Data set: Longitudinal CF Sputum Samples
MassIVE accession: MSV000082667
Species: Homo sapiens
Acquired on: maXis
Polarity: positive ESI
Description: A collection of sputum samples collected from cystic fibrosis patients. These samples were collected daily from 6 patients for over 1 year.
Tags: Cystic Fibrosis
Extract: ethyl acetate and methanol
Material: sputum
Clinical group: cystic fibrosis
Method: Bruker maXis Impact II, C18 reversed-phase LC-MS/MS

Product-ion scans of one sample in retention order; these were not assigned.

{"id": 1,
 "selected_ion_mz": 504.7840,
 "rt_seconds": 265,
 "mz": [86.091,120.076,129.098,159.109,161.090,171.073,173.125,174.128,175.116,187.105,189.084,201.120,226.115,233.163,244.128,261.158,270.143,288.153,338.182,339.173,357.180,373.187,384.221,434.261,466.282,476.287,484.282,484.788],
 "intensity": [20,11,45,64,14,14,100,13,15,25,19,21,21,16,30,11,40,22,14,11,16,11,23,11,11,17,21,10]}

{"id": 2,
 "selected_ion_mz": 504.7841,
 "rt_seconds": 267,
 "mz": [84.075,120.076,129.098,159.109,161.087,171.073,173.125,175.117,187.105,189.084,201.121,209.087,216.133,226.117,233.163,244.126,261.161,270.143,288.156,338.705,339.168,357.178,384.222,391.199,433.759,466.278,476.287,484.280],
 "intensity": [8,10,34,37,13,7,100,13,20,16,26,7,7,17,9,28,7,30,13,7,7,7,14,8,11,12,13,10]}

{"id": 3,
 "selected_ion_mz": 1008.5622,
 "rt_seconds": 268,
 "mz": [168.058,274.091,292.106,301.114,324.155,582.236,691.358,693.638,727.926,731.176,794.115,803.418,828.900,835.329,862.886,869.605,876.799,902.276,903.427,918.844,942.386,946.458,963.669,1001.496,1003.798,1005.968,1006.552,1008.558],
 "intensity": [7,9,10,10,8,8,9,8,12,10,7,9,10,7,7,10,7,8,8,9,7,7,8,9,7,7,8,100]}

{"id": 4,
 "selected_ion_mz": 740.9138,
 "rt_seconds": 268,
 "mz": [120.077,159.074,201.118,215.136,233.147,279.169,472.255,478.190,520.291,538.753,557.304,566.312,566.811,615.841,616.343,624.842,663.809,677.796,678.277,678.316,678.817,681.383,681.886,704.396,705.392,731.917,732.411,740.911],
 "intensity": [27,22,30,36,100,30,29,32,29,25,41,92,25,96,84,65,33,28,28,22,24,37,30,22,22,44,54,96]}

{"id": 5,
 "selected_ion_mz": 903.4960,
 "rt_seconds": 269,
 "mz": [274.089,342.203,404.243,441.269,477.268,478.286,523.230,534.253,560.343,588.340,646.843,678.602,732.657,732.888,739.812,754.408,767.371,782.512,798.665,817.477,843.452,843.955,843.999,862.078,862.415,876.595,899.950,903.492],
 "intensity": [10,15,6,18,29,10,6,6,16,27,6,7,7,7,6,7,7,6,8,7,8,12,9,7,8,6,10,100]}

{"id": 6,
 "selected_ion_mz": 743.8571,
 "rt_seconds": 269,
 "mz": [86.089,120.073,136.072,187.066,233.151,279.167,350.131,478.206,538.763,557.803,566.304,566.799,615.843,616.337,624.842,625.355,650.329,650.813,663.805,677.805,678.302,681.384,681.896,695.351,740.919,741.409,741.922,743.858],
 "intensity": [16,18,32,27,24,20,20,14,32,14,31,22,17,48,18,19,26,17,16,16,17,23,18,21,24,52,22,100]}

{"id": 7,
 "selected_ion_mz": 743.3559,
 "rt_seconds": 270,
 "mz": [136.076,213.156,233.145,279.167,407.151,410.212,478.198,559.310,566.275,566.314,597.058,604.770,607.236,615.847,616.352,624.848,650.322,663.817,664.302,677.805,678.313,678.808,681.393,695.361,740.915,741.404,741.788,743.349],
 "intensity": [18,13,23,34,16,15,16,13,15,32,15,23,19,15,24,36,17,13,17,28,20,18,16,13,22,29,16,100]}

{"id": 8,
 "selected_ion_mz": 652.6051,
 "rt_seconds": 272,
 "mz": [117.064,120.075,136.073,143.110,169.081,187.107,187.141,212.101,215.131,233.164,237.121,246.082,258.182,268.105,280.137,285.197,341.214,393.235,484.741,521.262,523.287,551.735,559.324,561.309,593.323,594.205,605.127,652.603],
 "intensity": [10,11,18,10,11,14,100,13,37,13,10,13,11,12,31,14,10,16,12,16,13,13,10,14,13,10,10,10]}

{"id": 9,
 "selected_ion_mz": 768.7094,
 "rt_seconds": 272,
 "mz": [110.067,120.074,173.091,204.086,302.145,313.162,418.214,482.245,499.265,530.251,542.296,607.835,608.312,619.240,645.303,654.411,673.343,690.042,725.354,727.054,735.693,742.490,744.685,761.398,764.376,765.133,766.391,768.707],
 "intensity": [7,9,7,7,6,6,7,7,8,6,6,8,7,7,11,7,8,7,7,7,7,6,9,6,8,9,8,100]}

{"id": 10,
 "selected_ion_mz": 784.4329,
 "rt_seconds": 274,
 "mz": [184.072,207.096,215.139,320.176,401.239,502.285,557.306,566.307,607.331,615.839,616.343,616.850,624.845,625.363,625.850,652.868,681.391,681.885,682.386,704.406,722.902,731.909,732.403,732.937,766.419,776.429,781.397,784.431],
 "intensity": [14,17,36,45,16,14,17,25,25,73,24,20,14,16,16,16,28,26,18,16,23,39,44,18,20,21,16,100]}

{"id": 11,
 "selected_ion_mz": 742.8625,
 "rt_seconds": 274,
 "mz": [104.048,129.066,229.063,246.087,258.107,288.198,314.106,315.106,333.121,417.252,434.174,435.166,550.223,562.228,564.318,579.249,580.258,677.323,677.389,677.799,733.862,734.337,740.023,740.381,740.700,740.886,741.006,742.863],
 "intensity": [10,7,14,27,16,17,7,13,15,7,7,8,6,9,13,9,12,15,9,7,18,10,11,11,15,16,12,100]}

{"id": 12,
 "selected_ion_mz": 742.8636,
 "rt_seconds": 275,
 "mz": [129.063,246.088,247.096,258.109,288.198,333.124,346.133,417.247,421.162,425.246,435.170,452.195,453.207,480.182,527.171,564.310,569.683,579.260,648.323,733.634,734.351,734.394,734.850,739.917,740.357,740.400,740.911,742.863],
 "intensity": [11,41,10,11,8,17,9,11,10,9,12,12,8,21,8,11,9,10,8,8,17,9,10,10,10,9,9,100]}

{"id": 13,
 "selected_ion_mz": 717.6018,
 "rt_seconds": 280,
 "mz": [85.081,118.080,120.077,121.079,159.086,199.105,217.117,218.119,230.120,271.180,281.193,331.204,389.692,434.210,476.571,510.268,568.304,577.837,578.631,589.273,641.363,650.313,661.861,667.685,678.327,713.411,713.592,713.765],
 "intensity": [9,11,43,9,10,12,100,21,10,9,9,12,10,9,9,9,11,9,9,9,9,10,10,9,10,10,9,16]}

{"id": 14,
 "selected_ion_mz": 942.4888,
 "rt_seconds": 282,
 "mz": [86.089,187.138,200.105,253.177,304.176,361.266,387.235,479.545,598.303,670.451,689.223,727.421,742.033,762.852,805.576,805.670,831.613,848.111,851.340,875.529,882.838,896.821,898.972,922.494,928.441,938.441,940.450,942.485],
 "intensity": [41,32,38,30,31,33,42,31,30,59,32,46,31,32,46,40,31,38,40,33,35,34,37,31,32,31,100,44]}

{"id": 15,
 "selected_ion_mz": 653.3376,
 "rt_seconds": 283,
 "mz": [212.100,280.164,325.185,331.180,341.219,359.174,360.172,361.181,425.237,427.238,440.291,442.264,443.264,444.265,455.236,458.245,472.256,473.255,496.776,509.272,543.337,554.302,571.323,572.334,573.336,594.360,622.359,623.363],
 "intensity": [28,16,35,13,14,86,21,13,28,26,30,94,19,14,19,13,81,18,12,17,26,12,100,24,16,12,19,15]}

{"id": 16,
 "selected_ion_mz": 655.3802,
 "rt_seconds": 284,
 "mz": [212.101,228.134,243.131,246.087,298.175,325.184,326.243,341.217,345.156,359.174,360.174,424.251,427.236,440.283,442.267,443.268,444.293,458.242,459.246,472.258,473.257,492.261,509.274,526.303,554.302,571.326,572.332,622.350],
 "intensity": [54,24,18,46,12,38,12,16,13,100,20,15,14,29,65,39,14,17,16,56,19,13,17,19,13,79,33,27]}

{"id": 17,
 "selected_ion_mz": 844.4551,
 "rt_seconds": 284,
 "mz": [136.072,173.091,286.171,417.716,418.219,499.248,499.746,500.247,551.290,607.317,651.674,652.003,656.845,727.069,727.397,727.731,737.376,760.092,760.421,760.751,761.087,793.110,793.441,793.776,794.111,834.421,835.425,836.447],
 "intensity": [25,13,11,49,16,29,16,11,10,10,12,11,10,11,12,11,13,28,31,18,11,22,27,21,14,100,40,14]}

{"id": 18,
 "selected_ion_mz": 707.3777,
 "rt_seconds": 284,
 "mz": [120.076,136.063,141.099,187.105,213.158,229.157,286.173,298.139,432.112,456.528,457.256,525.282,558.276,590.328,611.838,616.348,617.657,621.338,627.666,629.327,631.333,644.016,647.316,665.351,689.770,694.346,694.871,700.712],
 "intensity": [41,6,10,8,6,12,100,10,8,7,6,8,8,7,7,7,6,6,7,7,7,6,7,9,6,8,8,6]}

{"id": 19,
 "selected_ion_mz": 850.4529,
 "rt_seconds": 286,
 "mz": [132.125,136.070,417.709,418.210,472.257,482.258,511.241,589.436,607.838,688.304,692.645,708.177,727.395,728.051,790.168,791.767,793.204,794.457,805.191,807.987,808.933,832.012,834.433,844.514,847.026,847.463,848.130,850.448],
 "intensity": [31,37,46,31,37,34,28,29,31,34,28,33,74,28,35,31,29,46,31,86,37,34,94,34,33,90,33,100]}

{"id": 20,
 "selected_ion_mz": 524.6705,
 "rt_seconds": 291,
 "mz": [106.060,120.028,129.099,133.027,133.969,142.032,160.039,160.068,162.038,201.064,217.056,251.149,259.072,289.103,305.128,324.139,333.085,334.091,335.088,336.128,339.277,364.123,381.148,438.174,469.206,470.179,506.025,515.967],
 "intensity": [30,8,8,8,8,8,100,9,11,10,8,8,7,8,10,10,26,18,8,9,13,7,13,11,11,8,10,11]}

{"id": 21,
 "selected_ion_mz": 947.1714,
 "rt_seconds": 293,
 "mz": [186.017,251.154,274.089,289.139,330.053,376.979,476.770,586.272,682.302,760.081,803.710,812.830,814.882,822.700,830.985,834.439,840.455,902.759,905.544,915.065,916.051,927.498,938.938,943.992,944.451,944.927,945.000,945.430],
 "intensity": [8,6,18,7,9,7,8,7,8,10,9,7,9,7,11,8,8,8,9,7,9,7,7,100,7,8,22,7]}

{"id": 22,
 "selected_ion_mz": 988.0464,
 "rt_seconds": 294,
 "mz": [215.047,226.077,274.089,292.110,470.301,474.276,569.771,585.355,651.836,731.850,782.143,792.745,795.378,806.994,822.174,856.845,859.016,865.953,885.165,891.457,903.887,940.438,941.261,970.938,971.322,985.141,985.442,988.059],
 "intensity": [24,28,37,27,23,29,24,25,31,23,35,37,30,26,35,27,25,23,24,28,31,30,32,25,26,28,34,100]}

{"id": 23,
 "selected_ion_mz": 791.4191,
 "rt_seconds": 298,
 "mz": [120.073,129.098,137.076,257.155,322.176,383.270,408.754,457.270,553.527,565.292,604.524,605.551,606.337,606.553,663.707,701.055,706.048,719.529,730.904,735.538,750.916,751.897,762.496,771.902,774.411,776.166,787.619,791.417],
 "intensity": [8,18,10,9,7,7,7,7,7,9,8,100,9,43,7,7,8,8,6,9,8,7,9,8,8,7,8,59]}

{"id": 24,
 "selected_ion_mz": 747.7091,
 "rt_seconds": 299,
 "mz": [104.046,120.074,201.063,218.097,229.062,246.087,247.096,286.174,315.102,333.124,403.189,435.166,448.221,462.179,480.196,517.314,605.559,606.549,660.017,660.355,703.376,717.403,717.701,741.367,741.704,742.038,742.371,747.708],
 "intensity": [5,6,6,7,5,40,5,5,5,24,5,9,8,7,7,5,16,7,6,7,17,7,6,11,8,17,11,100]}

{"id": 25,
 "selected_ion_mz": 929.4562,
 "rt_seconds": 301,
 "mz": [86.088,136.071,201.082,203.083,260.118,267.139,288.208,314.202,345.189,397.331,401.199,417.243,418.281,519.115,545.280,564.310,660.297,739.324,781.813,784.608,834.784,868.217,869.211,897.868,920.942,923.004,926.809,929.453],
 "intensity": [5,9,5,5,5,4,4,5,7,5,7,6,5,5,4,14,6,5,5,5,6,5,5,7,8,7,5,100]}

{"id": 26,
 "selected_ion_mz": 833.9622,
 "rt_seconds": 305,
 "mz": [187.101,229.154,258.104,322.140,450.255,563.329,639.214,664.401,680.069,693.314,698.394,708.382,714.863,719.476,771.235,775.404,775.478,775.928,776.474,776.798,777.471,780.129,813.697,824.952,830.564,832.067,832.442,833.962],
 "intensity": [7,14,10,29,13,11,8,10,8,7,9,8,7,7,10,8,13,7,8,9,7,8,7,7,7,9,9,100]}

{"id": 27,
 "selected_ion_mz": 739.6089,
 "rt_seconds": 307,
 "mz": [120.072,130.059,136.075,137.078,166.080,212.084,217.080,229.155,245.074,284.080,312.184,344.137,345.147,489.766,519.319,541.756,590.819,594.311,655.357,661.049,661.951,669.255,671.031,678.352,713.691,724.366,730.896,736.358],
 "intensity": [10,12,10,11,11,11,68,14,100,10,21,17,11,10,10,11,10,14,10,11,12,13,14,18,13,11,13,11]}

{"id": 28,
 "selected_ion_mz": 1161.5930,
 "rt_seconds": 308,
 "mz": [184.112,302.135,303.136,401.203,403.184,404.186,474.300,490.216,502.239,523.032,589.282,590.315,595.346,657.228,776.352,777.354,947.161,962.751,973.182,1019.586,1045.055,1066.533,1108.944,1125.059,1145.514,1154.395,1157.551,1159.117],
 "intensity": [9,100,13,32,44,16,11,48,10,7,7,12,10,7,9,9,8,12,15,11,7,7,8,10,7,7,12,8]}

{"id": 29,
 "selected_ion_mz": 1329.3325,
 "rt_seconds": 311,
 "mz": [197.235,401.207,502.259,739.415,791.557,817.450,893.490,961.108,976.478,1015.088,1062.869,1076.105,1185.842,1187.358,1193.594,1200.042,1208.433,1209.854,1242.781,1285.739,1302.375,1308.572,1326.220,1329.328],
 "intensity": [6,18,8,7,6,8,8,7,7,9,6,7,6,8,8,6,7,5,7,5,7,7,5,100]}

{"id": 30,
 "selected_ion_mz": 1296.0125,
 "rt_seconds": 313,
 "mz": [65.048,104.873,382.226,384.808,401.196,410.208,502.246,512.207,563.323,629.553,749.241,786.374,876.901,1074.520,1186.100,1186.605,1218.155,1220.217,1252.494,1253.072,1275.597,1284.534,1285.315,1291.144,1291.185,1296.006],
 "intensity": [3,4,4,4,4,4,5,3,4,3,3,3,6,5,4,3,4,7,3,3,4,4,4,4,4,100]}

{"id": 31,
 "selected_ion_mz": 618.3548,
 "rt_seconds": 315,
 "mz": [86.090,101.065,132.095,156.077,179.182,185.160,194.087,213.157,231.166,232.172,262.116,310.218,404.174,417.216,432.725,436.671,446.714,450.232,463.769,493.275,503.276,503.776,519.226,526.253,530.161,551.821,589.339,607.308],
 "intensity": [32,26,38,21,23,24,26,31,100,26,45,33,23,24,23,21,22,27,29,26,57,27,24,23,24,26,22,26]}

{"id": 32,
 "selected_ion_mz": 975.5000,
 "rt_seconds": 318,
 "mz": [136.072,166.081,253.117,254.121,302.132,303.135,316.149,364.145,403.180,490.214,502.250,664.342,664.807,673.354,676.312,682.340,705.608,754.350,760.084,760.423,760.765,793.783,848.466,848.796,891.914,919.342,972.488,972.749],
 "intensity": [10,9,15,12,100,11,16,13,26,18,10,9,9,10,15,9,10,15,14,19,17,19,14,9,8,9,15,11]}

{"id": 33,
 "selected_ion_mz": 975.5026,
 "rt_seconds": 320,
 "mz": [156.111,166.081,213.084,253.121,263.137,302.134,303.139,316.151,317.185,366.155,382.159,401.202,403.181,605.560,606.555,673.326,760.412,793.098,804.406,892.806,907.013,909.483,961.866,965.511,970.740,972.505,972.757,972.839],
 "intensity": [9,9,18,15,9,100,13,20,9,10,18,19,45,15,10,21,13,19,11,11,11,16,10,18,10,10,14,14]}

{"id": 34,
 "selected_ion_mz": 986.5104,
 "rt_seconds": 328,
 "mz": [86.090,136.083,137.074,213.078,230.110,284.124,302.163,355.175,367.133,367.195,385.170,401.200,402.198,451.259,502.257,503.268,547.256,548.268,589.288,590.265,630.301,650.874,674.335,738.903,757.323,832.395,934.247,982.942],
 "intensity": [9,6,6,14,11,11,6,7,6,6,7,100,16,6,28,6,5,5,10,7,7,6,6,5,6,6,10,7]}

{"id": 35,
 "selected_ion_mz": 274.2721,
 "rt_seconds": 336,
 "mz": [82.942,88.067,89.076,102.085,106.082,132.017,137.057,154.072,160.992,177.118,178.972,183.057,199.977,210.220,213.995,229.092,229.231,230.245,256.260,256.313,257.264,274.275],
 "intensity": [9,7,9,14,9,6,5,6,7,6,5,6,7,8,7,6,5,8,18,8,11,100]}

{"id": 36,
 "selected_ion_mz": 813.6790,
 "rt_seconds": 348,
 "mz": [110.067,124.998,184.068,185.173,186.073,191.172,207.996,217.129,265.280,341.302,363.284,375.275,476.548,542.064,576.690,605.546,608.112,625.499,627.532,628.556,629.552,631.562,653.195,689.962,691.370,693.835,702.357,729.408],
 "intensity": [8,7,100,6,9,6,52,6,6,14,6,6,6,8,7,6,6,6,25,7,15,14,7,7,6,6,9,8]}

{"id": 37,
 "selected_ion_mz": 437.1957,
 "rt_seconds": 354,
 "mz": [110.070,118.917,154.941,158.924,165.992,172.946,184.072,190.900,190.962,195.081,207.004,213.975,222.892,225.995,228.971,233.117,248.072,266.136,271.944,280.095,285.181,303.118,327.182,361.303,364.048,381.256,414.203,437.194],
 "intensity": [6,6,9,10,7,13,12,8,17,8,8,8,6,8,16,11,7,6,8,8,8,13,11,6,11,6,10,100]}

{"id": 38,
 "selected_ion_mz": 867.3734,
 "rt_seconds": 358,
 "mz": [95.081,104.046,231.061,265.249,269.099,286.174,385.221,391.203,440.684,453.165,454.166,455.172,458.729,469.269,471.521,500.324,501.273,548.326,550.648,584.613,603.526,604.544,605.558,606.550,610.621,633.572,654.364,824.612],
 "intensity": [5,4,9,9,5,23,4,5,7,100,31,18,4,5,5,4,4,4,5,5,5,8,9,9,4,5,5,4]}

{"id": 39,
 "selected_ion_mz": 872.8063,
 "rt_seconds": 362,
 "mz": [187.142,215.136,249.128,306.141,343.196,344.201,437.195,453.169,454.169,455.168,457.202,462.250,463.247,534.779,722.396,739.427,771.106,774.429,789.757,790.108,790.442,794.434,801.430,833.785,834.109,834.431,866.801,872.810],
 "intensity": [36,35,14,18,100,28,19,31,27,33,16,58,20,27,38,23,21,15,18,39,42,14,17,25,26,18,15,42]}

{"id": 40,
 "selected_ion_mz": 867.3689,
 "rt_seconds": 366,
 "mz": [141.102,212.115,226.115,265.244,286.182,288.194,310.177,324.179,358.214,386.165,437.189,447.183,451.215,453.167,454.169,455.162,456.166,574.326,603.530,604.536,605.554,606.552,607.555,650.672,737.791,763.266,767.786,829.990],
 "intensity": [3,4,3,4,3,3,4,3,3,3,10,3,3,100,17,11,4,5,10,7,12,5,4,4,4,3,4,4]}

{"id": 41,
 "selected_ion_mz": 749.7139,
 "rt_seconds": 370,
 "mz": [104.106,131.068,136.074,184.072,249.156,277.153,278.153,348.191,361.273,366.137,385.272,405.217,437.192,437.247,438.204,564.543,577.522,605.551,606.555,607.553,608.538,664.363,698.892,714.356,727.314,746.406,747.004,747.603],
 "intensity": [11,12,17,31,67,62,15,22,12,16,14,11,66,10,13,13,14,100,60,22,10,11,10,11,10,10,10,16]}

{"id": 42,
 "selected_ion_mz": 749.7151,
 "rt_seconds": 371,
 "mz": [120.078,136.070,184.071,215.131,229.130,249.158,250.161,261.205,277.153,278.155,337.265,348.184,361.273,372.188,385.281,392.300,419.262,425.178,437.195,438.284,563.547,577.519,605.548,605.685,606.552,612.535,746.575,749.707],
 "intensity": [9,36,13,8,11,48,11,7,53,10,8,11,18,10,10,8,7,9,19,7,7,9,100,7,39,10,12,23]}

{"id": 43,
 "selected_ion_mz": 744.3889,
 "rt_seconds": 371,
 "mz": [136.071,184.070,202.076,203.056,231.058,242.145,243.106,249.158,277.153,283.138,332.168,339.285,348.203,425.167,432.689,437.187,516.261,583.325,595.822,596.324,596.826,605.551,606.556,607.570,665.397,683.987,726.402,744.384],
 "intensity": [16,28,23,11,11,17,17,22,28,11,12,14,11,11,11,10,13,11,25,11,15,100,44,13,10,12,16,15]}

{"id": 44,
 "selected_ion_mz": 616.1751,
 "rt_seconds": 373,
 "mz": [164.086,165.132,183.111,211.099,216.142,243.157,288.925,326.185,330.061,330.183,340.275,365.189,387.240,454.753,457.733,498.162,500.218,534.243,544.155,557.162,558.162,558.190,559.170,586.332,600.873,602.153,614.187,616.177],
 "intensity": [3,3,4,3,2,2,3,3,3,3,3,4,3,3,3,5,2,3,5,47,10,8,3,4,2,2,9,100]}

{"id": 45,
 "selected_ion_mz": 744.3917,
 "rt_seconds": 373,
 "mz": [123.106,129.099,174.084,183.151,184.069,184.104,212.134,229.098,244.104,277.149,372.189,411.298,479.200,482.326,498.576,533.016,566.380,603.546,605.551,606.579,606.606,618.831,623.857,679.701,707.939,720.378,732.906,733.433],
 "intensity": [8,8,8,9,37,8,8,9,11,11,13,8,10,10,8,8,8,18,100,10,13,10,8,11,9,8,8,9]}

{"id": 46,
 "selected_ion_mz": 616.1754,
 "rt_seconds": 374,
 "mz": [102.050,104.099,119.079,128.039,160.945,191.177,197.129,208.073,371.030,408.934,433.718,480.930,496.854,498.155,542.282,543.136,544.153,555.177,556.194,557.161,557.289,557.350,558.172,559.173,573.320,601.183,614.188,616.174],
 "intensity": [2,2,1,2,1,2,2,1,1,1,2,2,2,1,2,1,2,3,1,38,2,2,7,2,2,1,8,100]}

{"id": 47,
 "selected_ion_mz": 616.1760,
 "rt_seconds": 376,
 "mz": [266.103,267.225,267.257,300.292,303.149,309.093,461.223,498.156,555.170,556.181,557.161,558.163,559.164,601.151,614.187,616.176],
 "intensity": [1,1,1,1,1,1,1,1,2,1,40,13,2,1,4,100]}

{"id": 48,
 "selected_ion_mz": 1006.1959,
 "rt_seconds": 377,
 "mz": [136.071,283.127,284.128,295.112,343.196,394.175,396.157,414.168,415.174,416.168,513.236,514.239,701.295,866.800,867.124,867.478,910.148,910.474,910.818,911.153,964.510,964.832,965.164,965.508,998.187,998.847,1004.185,1004.524],
 "intensity": [16,91,18,14,10,8,12,100,27,8,48,11,10,11,8,7,10,11,13,12,8,24,19,10,7,8,9,33]}

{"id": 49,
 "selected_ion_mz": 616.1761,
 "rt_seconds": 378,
 "mz": [498.149,499.156,543.136,555.170,556.172,557.160,558.167,559.171,598.172,614.177,616.175],
 "intensity": [2,1,1,2,1,33,11,3,1,6,100]}

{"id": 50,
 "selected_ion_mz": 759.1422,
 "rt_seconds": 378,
 "mz": [109.098,120.077,184.070,187.137,212.135,215.132,265.125,266.100,283.128,285.130,339.282,343.209,450.721,491.385,534.827,544.338,577.518,578.354,615.585,659.579,674.599,696.059,701.594,704.657,709.866,751.113,755.724,756.596],
 "intensity": [8,7,100,15,9,16,9,7,7,8,8,16,15,8,8,8,36,7,10,11,8,7,7,9,9,9,7,8]}

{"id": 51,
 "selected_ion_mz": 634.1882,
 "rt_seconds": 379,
 "mz": [95.080,101.059,110.065,120.082,135.076,193.079,197.124,201.121,267.270,270.191,352.107,369.927,392.184,408.182,434.796,439.186,443.217,447.181,504.990,514.144,529.060,557.162,598.962,615.191,616.179,617.178,618.183,632.164],
 "intensity": [8,8,9,8,11,6,6,6,9,7,7,6,6,10,6,6,8,7,7,7,7,9,8,8,100,38,18,7]}
